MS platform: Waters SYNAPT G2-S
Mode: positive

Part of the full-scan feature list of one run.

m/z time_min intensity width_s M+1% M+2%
189.083 11.19 6.9e2 6 - -
764.627 11.20 1.7e3 43 - -
252.140 11.22 1.9e3 168 - -
430.153 11.22 1.0e3 39 - -
691.587 11.22 9.5e2 40 - -
423.192 11.22 6.3e2 12 - -
281.085 11.24 1.3e3 51 - -
226.177 11.24 9.0e2 45 - -
738.613 11.24 8.0e2 42 - -
835.230 11.26 7.8e2 11 - -
304.058 11.26 5.6e2 21 - -
359.118 11.27 2.4e3 36 23 -
401.114 11.27 1.7e3 71 - -
765.631 11.27 7.7e2 25 - -
315.079 11.29 3.0e3 113 21 10
136.059 11.29 2.1e3 54 - -
288.083 11.29 1.0e3 44 - -
310.163 11.29 5.7e2 41 - -
792.656 11.29 5.6e2 8 - -
765.637 11.34 6.3e2 7 - -
331.055 11.41 6.1e2 42 - -
241.268 11.47 5.6e2 19 - -
288.086 11.49 6.0e2 10 - -
136.929 11.59 9.3e2 30 - -
765.630 11.61 7.5e2 17 - -
446.128 11.62 1.2e3 21 25 -
430.158 11.62 6.4e2 13 - -
224.091 11.71 5.6e2 26 - -
288.083 11.81 9.6e2 23 - -
611.176 11.83 7.1e2 13 - -
459.470 11.96 6.7e2 9 - -
471.176 12.05 7.1e2 22 - -
765.632 12.05 6.2e2 36 - -
738.611 12.13 7.3e2 27 - -
834.228 12.33 1.4e3 29 64 -
515.531 12.33 6.0e2 12 - -
685.193 12.35 1.9e3 57 - -
430.154 12.41 7.0e2 17 34 -
213.070 12.46 8.3e2 32 - -
611.175 12.48 7.5e2 15 - -
140.000 12.53 8.0e2 39 - -
446.129 12.57 1.1e3 19 - -
182.190 12.60 7.5e2 10 - -
180.418 12.62 1.0e3 13 - -
182.186 12.62 9.6e2 13 - -
115.359 12.62 6.9e2 9 - -
115.227 12.62 5.6e2 7 - -
114.088 12.63 2.3e3 5 - -
114.030 12.63 1.4e3 8 - -
114.003 12.63 1.2e3 12 - -
115.343 12.63 1.2e3 8 - -
180.507 12.63 1.2e3 9 - -
115.300 12.63 1.2e3 10 - -
114.132 12.63 1.1e3 12 - -
180.573 12.63 1.1e3 9 - -
114.137 12.63 1.1e3 17 - -
114.144 12.63 1.0e3 18 - -
180.501 12.63 1.0e3 4 - -
114.164 12.63 9.8e2 10 - -
180.366 12.63 9.1e2 12 - -
113.990 12.63 8.7e2 6 - -
115.863 12.63 8.7e2 8 - -
182.069 12.63 8.5e2 9 - -
182.079 12.63 8.2e2 32 - -
182.900 12.63 7.7e2 7 - -
115.105 12.63 7.5e2 14 - -
182.117 12.63 7.4e2 7 - -
115.253 12.63 7.4e2 9 - -
115.350 12.63 7.4e2 10 - -
182.149 12.63 7.4e2 8 - -
115.322 12.63 7.1e2 6 - -
182.085 12.63 6.7e2 6 - -
113.946 12.63 6.3e2 11 - -
182.713 12.66 1.7e3 10 - -
180.453 12.66 1.7e3 5 - -
114.115 12.66 1.6e3 6 - -
114.128 12.66 1.5e3 6 - -
115.032 12.66 1.4e3 8 - -
114.159 12.66 1.4e3 12 - -
114.074 12.66 1.4e3 7 - -
180.550 12.66 1.1e3 11 - -
115.727 12.66 1.1e3 12 - -
180.403 12.66 1.1e3 11 - -
115.286 12.66 1.0e3 6 - -
114.119 12.66 1.0e3 7 - -
115.265 12.66 9.3e2 8 - -
180.493 12.66 8.0e2 8 - -
182.201 12.66 7.3e2 8 - -
115.599 12.66 7.2e2 7 - -
180.598 12.66 7.1e2 8 - -
182.108 12.66 6.9e2 6 - -
115.098 12.66 6.3e2 9 - -
115.561 12.66 6.1e2 6 - -
115.073 12.66 6.0e2 10 - -
114.109 12.68 1.4e3 9 - -
114.041 12.68 1.4e3 9 - -
115.294 12.68 1.3e3 10 - -
180.515 12.68 1.2e3 9 - -
115.752 12.68 1.2e3 6 - -
115.783 12.68 1.1e3 8 - -
